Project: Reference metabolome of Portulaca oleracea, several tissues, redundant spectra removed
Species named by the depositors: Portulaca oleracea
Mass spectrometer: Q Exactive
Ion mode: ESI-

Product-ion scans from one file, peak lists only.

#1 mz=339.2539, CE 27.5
strong (>30%): 59.012 297.243
medium (5-30%): 339.254 279.233
weak (<5%): 298.247

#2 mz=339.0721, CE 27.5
strong (>30%): 177.019
medium (5-30%): 59.012 133.029 178.021

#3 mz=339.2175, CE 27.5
strong (>30%): 171.102 321.207 71.049
medium (5-30%): 59.012
weak (<5%): 167.107 172.106 71.012 151.111 322.210 73.028

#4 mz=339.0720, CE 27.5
strong (>30%): 135.008 153.018 91.018
medium (5-30%): 339.072 109.028
weak (<5%): 137.023 136.011 59.012 154.022

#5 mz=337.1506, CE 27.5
strong (>30%): 337.150 59.013 89.023 71.013
medium (5-30%): 101.023 119.034 113.023 85.028
weak (<5%): 72.992 87.008

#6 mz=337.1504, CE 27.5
strong (>30%): 191.055 59.012
medium (5-30%): 93.033 173.045 87.007 163.039 85.028 128.034 119.049 192.058

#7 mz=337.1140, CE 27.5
strong (>30%): 87.044 337.114
medium (5-30%): 113.023 71.013 85.028 75.007 59.012 249.062 99.008 87.008

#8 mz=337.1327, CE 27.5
strong (>30%): 96.959 337.133
weak (<5%): 257.175

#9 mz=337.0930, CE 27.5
strong (>30%): 191.055
medium (5-30%): 85.028 93.033
weak (<5%): 192.059 59.012 87.007 173.045 163.040 337.093 127.039

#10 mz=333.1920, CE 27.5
strong (>30%): 59.012 333.192
medium (5-30%): 109.065 101.060 83.049 139.076
weak (<5%): 137.096 115.075 95.049 155.106

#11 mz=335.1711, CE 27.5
strong (>30%): 59.012 89.023 71.013 101.023
medium (5-30%): 119.034 155.107 113.023 85.028 179.055
weak (<5%): 72.992

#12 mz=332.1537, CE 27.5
strong (>30%): 162.022
medium (5-30%): 84.044 139.112
weak (<5%): 163.026

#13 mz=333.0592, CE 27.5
strong (>30%): 78.958 152.995 333.059 241.011
medium (5-30%): 96.968 171.005
weak (<5%): 259.023 153.998

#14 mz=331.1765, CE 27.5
strong (>30%): 71.013 59.012 101.023 89.023 113.023 85.028
medium (5-30%): 119.034 161.045 73.028 83.013

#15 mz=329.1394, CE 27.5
strong (>30%): 329.139 160.052 175.076 159.044 161.060
medium (5-30%): 150.031 177.055 163.039 121.028 164.047

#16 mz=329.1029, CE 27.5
strong (>30%): 139.003 169.050 154.026 111.008 299.056 193.014 329.103
medium (5-30%): 314.079 223.061 208.037

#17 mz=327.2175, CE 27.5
strong (>30%): 327.218 211.133
medium (5-30%): 229.144 171.102 85.028 183.138 97.065
weak (<5%): 291.197 221.118 239.128

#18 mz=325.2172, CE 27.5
strong (>30%): 163.112 149.096 325.218
medium (5-30%): 183.011 164.115
weak (<5%): 150.099 59.012

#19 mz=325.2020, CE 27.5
strong (>30%): 307.191 209.118
medium (5-30%): 59.012 308.195 325.201 115.076 163.112 155.107 83.049 178.099

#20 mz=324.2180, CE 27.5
strong (>30%): 130.086 324.218
weak (<5%): 209.118 131.090 128.107

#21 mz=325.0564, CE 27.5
strong (>30%): 193.050 134.036 59.013 145.029
medium (5-30%): 87.008 103.003 178.026 96.959 149.060 149.008

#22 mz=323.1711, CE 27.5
strong (>30%): 59.012
medium (5-30%): 242.998 241.002 96.959
weak (<5%): 71.013 98.955 101.023 263.150

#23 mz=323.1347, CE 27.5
strong (>30%): 59.012 323.134 71.013 89.023
medium (5-30%): 101.023 119.034 113.023 85.028 72.992 143.033

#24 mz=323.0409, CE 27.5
strong (>30%): 69.033 185.009 99.008
medium (5-30%): 97.028 59.013 93.033 137.023 145.076 141.019 71.013

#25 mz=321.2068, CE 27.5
strong (>30%): 321.207 289.181 111.044
medium (5-30%): 245.191 177.128 191.143 59.012 71.049 163.112 149.096

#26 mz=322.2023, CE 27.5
strong (>30%): 130.086 322.202
medium (5-30%): 128.107
weak (<5%): 131.090 58.028

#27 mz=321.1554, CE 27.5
strong (>30%): 59.012 241.002
medium (5-30%): 96.959 89.023
weak (<5%): 71.013 101.023 242.007 69.968 113.023

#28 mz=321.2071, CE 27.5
strong (>30%): 71.049 321.207
medium (5-30%): 59.012 151.111 306.184 249.149 233.155 289.181 265.180
weak (<5%): 57.033

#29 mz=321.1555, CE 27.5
strong (>30%): 59.013
weak (<5%): 89.023 71.013

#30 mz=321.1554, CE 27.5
strong (>30%): 59.013

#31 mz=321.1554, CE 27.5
strong (>30%): 59.013
medium (5-30%): 136.076
weak (<5%): 184.061 71.012 241.002 89.023 96.959 122.060 101.023

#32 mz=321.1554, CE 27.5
strong (>30%): 59.013
medium (5-30%): 241.002 96.959
weak (<5%): 89.023 71.013 119.034 101.023

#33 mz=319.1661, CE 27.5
strong (>30%): 319.166 129.102 164.071 171.113 233.166
medium (5-30%): 147.044 154.086 91.054 275.176 72.008

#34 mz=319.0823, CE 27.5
strong (>30%): 125.023 165.018
medium (5-30%): 161.024 197.045 164.011 57.033 137.023 287.056 109.028
weak (<5%): 121.028

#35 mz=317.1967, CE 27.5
strong (>30%): 59.012 317.197
medium (5-30%): 109.065 101.060 137.096 83.049 139.076 299.187
weak (<5%): 99.080 155.107

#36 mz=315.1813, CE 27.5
strong (>30%): 59.012 315.181
medium (5-30%): 109.065 101.060 83.049 97.065
weak (<5%): 297.170 137.096 139.075 95.049

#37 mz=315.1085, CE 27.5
strong (>30%): 59.012 135.044 315.108 71.012 89.023
medium (5-30%): 101.023 119.034 113.023 85.028 153.055

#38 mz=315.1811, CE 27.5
strong (>30%): 71.013 59.012 101.023 85.028 113.023
medium (5-30%): 73.028 89.023 161.045 99.008 83.013

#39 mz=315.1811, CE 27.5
strong (>30%): 71.013 101.023 59.013 85.028 113.023
medium (5-30%): 73.028 89.023 161.045 99.008 83.013

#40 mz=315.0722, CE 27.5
strong (>30%): 315.072 108.020 152.011
medium (5-30%): 153.018 109.028
weak (<5%): 85.028 71.012 95.013 165.018 163.039

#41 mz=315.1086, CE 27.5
strong (>30%): 123.044 153.055
medium (5-30%): 59.013 135.044 315.108 71.013
weak (<5%): 124.047 154.058 89.023 101.023

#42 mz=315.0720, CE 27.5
strong (>30%): 108.021 315.072 152.011 153.018 109.029
medium (5-30%): 153.055 123.044
weak (<5%): 71.012 59.013 69.943

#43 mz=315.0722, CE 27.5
strong (>30%): 315.072 108.020 152.011
medium (5-30%): 153.018 109.029
weak (<5%): 85.028 123.044 71.012 165.019 95.013

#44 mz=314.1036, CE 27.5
strong (>30%): 135.044 314.103 152.071 161.024
medium (5-30%): 178.050 122.036 123.044 133.029
weak (<5%): 136.047 107.049

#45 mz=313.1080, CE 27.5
strong (>30%): 153.055 133.065 138.031
medium (5-30%): 207.066 224.032 149.023 192.042 313.108 177.019
weak (<5%): 154.058

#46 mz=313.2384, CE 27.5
strong (>30%): 59.013 271.228
medium (5-30%): 313.238
weak (<5%): 253.217 272.231 153.054

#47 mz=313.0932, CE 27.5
strong (>30%): 151.039
medium (5-30%): 313.093
weak (<5%): 152.042 109.028

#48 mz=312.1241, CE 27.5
strong (>30%): 312.124 148.052 178.050
medium (5-30%): 135.044 190.050 297.101 147.044 176.035
weak (<5%): 134.036 149.057

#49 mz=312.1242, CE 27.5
strong (>30%): 312.124 148.052 178.050
medium (5-30%): 135.044 190.050 297.100 147.044 176.034 134.036
weak (<5%): 149.056

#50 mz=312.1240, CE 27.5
strong (>30%): 312.124 148.052 178.050 135.044
medium (5-30%): 190.050 297.100 147.044 176.034 134.036
weak (<5%): 149.055

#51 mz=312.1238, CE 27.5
strong (>30%): 312.124 148.052 178.050
medium (5-30%): 135.044 190.050 297.101 147.044 176.034
weak (<5%): 134.036 149.056

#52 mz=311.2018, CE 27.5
strong (>30%): 149.096 311.202
medium (5-30%): 183.011
weak (<5%): 150.100 133.065

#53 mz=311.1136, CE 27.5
strong (>30%): 59.013
medium (5-30%): 71.013
weak (<5%): 101.023 269.104 161.045 73.028 85.028 113.023

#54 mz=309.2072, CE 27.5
strong (>30%): 291.197 209.118 309.205
medium (5-30%): 165.128 247.206 292.200 171.102 125.096 151.075 209.153

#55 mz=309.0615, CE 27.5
strong (>30%): 134.036 133.013 193.050 115.003
medium (5-30%): 71.012
weak (<5%): 117.033 135.040 149.060 72.992 148.039

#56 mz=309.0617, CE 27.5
strong (>30%): 134.036 193.050
medium (5-30%): 71.013 115.003 117.033 149.060
weak (<5%): 178.027 133.013 194.053 135.039

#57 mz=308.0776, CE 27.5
strong (>30%): 132.029 88.039
medium (5-30%): 115.003 134.036 71.013 149.060 308.078 114.019
weak (<5%): 70.058 193.050

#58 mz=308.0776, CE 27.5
strong (>30%): 134.036 308.077 149.060 115.003 192.066 193.050 114.019
medium (5-30%): 71.013 132.029 246.077

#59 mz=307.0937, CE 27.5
strong (>30%): 100.039 115.050 144.029 235.108
medium (5-30%): 72.044 59.012 176.071 245.093 71.012 87.055

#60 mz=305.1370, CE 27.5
strong (>30%): 223.133
medium (5-30%): 59.013 195.139 245.116 205.122 305.138 287.165 224.137 179.144 167.107

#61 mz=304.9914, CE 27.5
strong (>30%): 133.013 115.003
medium (5-30%): 71.013
weak (<5%): 72.992 111.019 134.017 89.023

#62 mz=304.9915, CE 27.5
strong (>30%): 133.013 115.003
medium (5-30%): 71.013
weak (<5%): 72.992 111.019 87.008 89.023

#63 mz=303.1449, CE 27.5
strong (>30%): 59.012
medium (5-30%): 71.013 101.023 73.028 89.023
weak (<5%): 113.023 83.013

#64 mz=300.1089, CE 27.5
strong (>30%): 138.055
medium (5-30%): 300.109 123.032 180.066
weak (<5%): 128.034 139.058 250.072 109.028 167.057 68.013

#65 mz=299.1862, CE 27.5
strong (>30%): 299.188
medium (5-30%): 143.070 183.102 201.112 97.065 85.028 145.029
weak (<5%): 99.080 155.107 59.012

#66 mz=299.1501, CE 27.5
strong (>30%): 87.007 211.134 299.154 284.033 145.029 59.013
medium (5-30%): 183.138 255.124 255.160 227.165

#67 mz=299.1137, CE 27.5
strong (>30%): 89.023 59.013 138.055 71.013 119.049 101.023 145.028 119.034
medium (5-30%): 113.023 137.023

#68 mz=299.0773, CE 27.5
strong (>30%): 137.023 93.033
medium (5-30%): 145.029 89.023 71.013 59.013 119.049 138.055
weak (<5%): 101.023 138.026

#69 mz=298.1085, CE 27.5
strong (>30%): 298.108 135.044
medium (5-30%): 178.050 148.052 161.024 136.076
weak (<5%): 145.029 119.049 190.050 107.049

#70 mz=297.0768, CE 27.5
strong (>30%): 297.077
medium (5-30%): 267.030 165.018 281.046 93.033 131.049 65.002 97.028 265.050
weak (<5%): 264.042

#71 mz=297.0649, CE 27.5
strong (>30%): 96.959
medium (5-30%): 297.065 217.108
weak (<5%): 171.102 155.107

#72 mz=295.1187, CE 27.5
strong (>30%): 189.128 251.129 295.119 113.060
medium (5-30%): 95.049 111.044 59.013 149.096 171.117 121.065

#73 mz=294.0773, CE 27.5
strong (>30%): 145.029 148.039
medium (5-30%): 117.034 294.077
weak (<5%): 146.032 147.032 59.013 253.145

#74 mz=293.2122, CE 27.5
strong (>30%): 293.212
medium (5-30%): 195.138 223.133 275.202 256.131
weak (<5%): 171.102 228.136 179.143 196.144 205.123

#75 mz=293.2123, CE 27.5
strong (>30%): 293.212
medium (5-30%): 185.118
weak (<5%): 125.096 197.118 149.096 57.033 141.127 97.065 249.222 123.081

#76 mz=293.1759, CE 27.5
strong (>30%): 221.154 236.105 220.146
medium (5-30%): 71.013 293.176 205.123 192.115 222.157 177.091
weak (<5%): 237.109

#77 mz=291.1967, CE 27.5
strong (>30%): 291.197 73.028

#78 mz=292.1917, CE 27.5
strong (>30%): 156.138
medium (5-30%): 200.128
weak (<5%): 221.154 59.012 157.142 236.105 71.013 220.146 89.023

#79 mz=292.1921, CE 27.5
strong (>30%): 156.138
medium (5-30%): 200.129
weak (<5%): 221.154 236.105 59.013 157.142 220.147

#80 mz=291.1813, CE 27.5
strong (>30%): 71.013 101.023 59.012 85.028 113.023 73.028
medium (5-30%): 161.045 83.013 99.008 291.180

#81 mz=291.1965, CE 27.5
strong (>30%): 291.197
medium (5-30%): 185.118 121.101 125.096
weak (<5%): 197.117 97.065 57.033 211.133 209.118 123.080

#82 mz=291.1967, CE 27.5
strong (>30%): 171.102
medium (5-30%): 291.197 137.096
weak (<5%): 172.105 263.201 127.112

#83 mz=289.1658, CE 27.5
strong (>30%): 59.013 85.028 289.166
medium (5-30%): 57.033
weak (<5%): 111.044 83.049 84.021 109.065 83.013

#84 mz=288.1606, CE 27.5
strong (>30%): 288.160 134.024 136.039
medium (5-30%): 135.032 109.028 176.034
weak (<5%): 108.044 137.024 93.033 81.033

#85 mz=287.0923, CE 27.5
strong (>30%): 181.050
medium (5-30%): 287.093 139.039 124.016 93.033 166.026 152.011 137.060 105.033
weak (<5%): 182.053

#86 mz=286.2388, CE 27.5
strong (>30%): 286.239
weak (<5%): 240.233 74.060 242.212 59.012 78.958 118.050 268.227 117.070 70.028

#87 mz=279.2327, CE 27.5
strong (>30%): 279.233
weak (<5%): 59.012 261.222

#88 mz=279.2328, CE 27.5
strong (>30%): 279.233
weak (<5%): 71.075

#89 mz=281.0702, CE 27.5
strong (>30%): 96.959
medium (5-30%): 281.070 201.112
weak (<5%): 183.102

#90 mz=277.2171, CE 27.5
strong (>30%): 277.217
weak (<5%): 59.012 233.228 259.207

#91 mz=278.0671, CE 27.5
strong (>30%): 119.049 278.067 114.019
medium (5-30%): 115.002 162.055 132.029 163.039 71.013 93.033 147.044

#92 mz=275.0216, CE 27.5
strong (>30%): 115.003 275.021 159.010
medium (5-30%): 71.012 61.009
weak (<5%): 116.006

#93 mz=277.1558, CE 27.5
strong (>30%): 277.156 129.102
medium (5-30%): 147.044 164.071 130.086 233.165
weak (<5%): 112.076 91.054 141.103 130.105

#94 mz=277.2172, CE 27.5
strong (>30%): 277.217
weak (<5%): 59.013

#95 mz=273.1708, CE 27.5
strong (>30%): 273.171
medium (5-30%): 155.070 59.012 71.013 111.080 99.080 129.091 255.159 71.049 237.149

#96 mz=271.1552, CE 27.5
strong (>30%): 271.155
medium (5-30%): 155.070 59.012 111.080 71.012 111.044 253.144 115.039 139.075
weak (<5%): 71.049

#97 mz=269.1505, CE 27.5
strong (>30%): 114.055
medium (5-30%): 154.086 269.151 225.161 126.091
weak (<5%): 166.009 181.032 165.001 115.058

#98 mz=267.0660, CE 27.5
strong (>30%): 197.060 267.066
medium (5-30%): 59.012 71.013 101.023 198.063 223.075 113.023
weak (<5%): 85.028 89.023

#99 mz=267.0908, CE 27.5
strong (>30%): 96.959
medium (5-30%): 267.090 187.133
weak (<5%): 141.128 59.012 223.134

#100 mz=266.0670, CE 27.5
strong (>30%): 93.033 266.067 136.039 137.023 222.077 128.034 178.087
medium (5-30%): 118.029 102.055 204.066
